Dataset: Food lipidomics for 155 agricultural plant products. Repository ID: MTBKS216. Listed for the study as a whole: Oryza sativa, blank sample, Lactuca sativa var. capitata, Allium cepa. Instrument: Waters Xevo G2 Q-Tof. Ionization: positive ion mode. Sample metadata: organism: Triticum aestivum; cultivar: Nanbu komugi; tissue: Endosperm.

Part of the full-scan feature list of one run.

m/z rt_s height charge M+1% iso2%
157.086 773 1.0e3 - - -
119.089 773 7.4e2 - - -
290.155 773 6.8e2 - - -
272.152 773 8.6e2 - - -
260.149 773 8.6e2 - - -
114.091 773 7.0e2 - - -
115.076 773 6.6e2 - - -
311.149 773 6.0e2 - - -
251.186 774 1.2e3 - - -
243.126 774 6.5e2 - - -
211.092 774 1.2e3 - - -
139.050 774 9.4e2 - - -
213.149 774 6.0e2 - - -
251.182 774 1.1e3 - - -
171.098 774 7.8e2 - - -
283.155 774 7.3e2 - - -
139.047 774 9.0e2 - - -
228.128 775 6.7e2 - - -
207.159 775 9.0e2 - - -
255.121 775 1.0e3 - - -
213.110 775 1.0e3 - - -
229.141 775 7.9e2 - - -
201.113 775 6.3e2 - - -
267.117 775 5.9e2 - - -
225.111 776 1.0e3 - - -
173.078 776 6.2e2 - - -
269.137 776 1.0e3 - - -
391.279 776 9.8e2 - - -
209.116 776 9.3e2 - - -
153.093 776 8.2e2 - - -
243.121 776 7.2e2 - - -
155.106 776 1.0e3 - - -
123.077 776 8.5e2 - - -
134.115 776 6.2e2 - - -
119.087 776 6.0e2 - - -
283.168 777 1.0e3 - - -
181.122 777 6.8e2 - - -
190.957 777 1.6e3 - - -
262.162 777 7.6e2 - - -
134.118 777 6.8e2 - - -
195.125 777 6.6e2 - - -
137.097 778 6.7e2 - - -
211.135 778 1.3e3 - - -
156.077 778 1.2e3 - - -
185.117 778 1.1e3 - - -
151.097 778 1.0e3 - - -
223.135 778 6.1e2 - - -
171.102 778 1.0e3 - - -
211.098 778 6.0e2 - - -
153.090 778 6.7e2 - - -
269.139 779 9.7e2 - - -
239.128 779 8.3e2 - - -
255.156 779 8.5e2 - - -
255.119 779 7.5e2 - - -
288.183 779 7.1e2 - - -
201.110 779 6.3e2 - - -
119.088 780 1.0e3 - - -
265.144 780 9.0e2 - - -
141.091 780 8.4e2 - - -
185.080 780 7.1e2 - - -
157.086 781 1.0e3 - - -
149.025 781 6.3e2 - - -
119.091 781 8.5e2 - - -
269.180 781 7.3e2 - - -
167.107 781 9.5e2 - - -
391.285 781 8.5e2 1 20 -
255.162 781 6.7e2 - - -
293.178 781 6.5e2 - - -
179.107 781 5.9e2 - - -
141.095 781 5.9e2 - - -
171.149 782 1.2e3 - - -
227.162 782 8.1e2 - - -
187.097 782 7.9e2 - - -
139.075 782 6.4e2 - - -
213.114 782 1.2e3 - - -
228.198 783 1.1e3 - - -
274.165 783 6.5e2 - - -
225.110 783 9.7e2 - - -
129.105 783 9.0e2 - - -
193.120 783 6.3e2 - - -
279.164 783 8.5e2 - - -
193.143 784 9.9e2 - - -
239.134 784 8.4e2 - - -
251.124 784 7.6e2 - - -
213.153 784 7.5e2 - - -
195.101 784 1.2e3 - - -
173.113 784 6.3e2 - - -
183.105 784 1.6e3 - - -
228.190 784 6.3e2 - - -
170.131 784 1.5e3 - - -
141.088 784 9.4e2 - - -
149.024 784 6.3e2 - - -
293.183 785 6.8e2 - - -
153.094 785 5.9e2 - - -
129.101 785 1.1e3 - - -
260.150 785 9.7e2 - - -
244.154 785 8.3e2 - - -
302.192 785 7.2e2 - - -
288.182 785 7.2e2 - - -
213.111 786 1.0e3 - - -
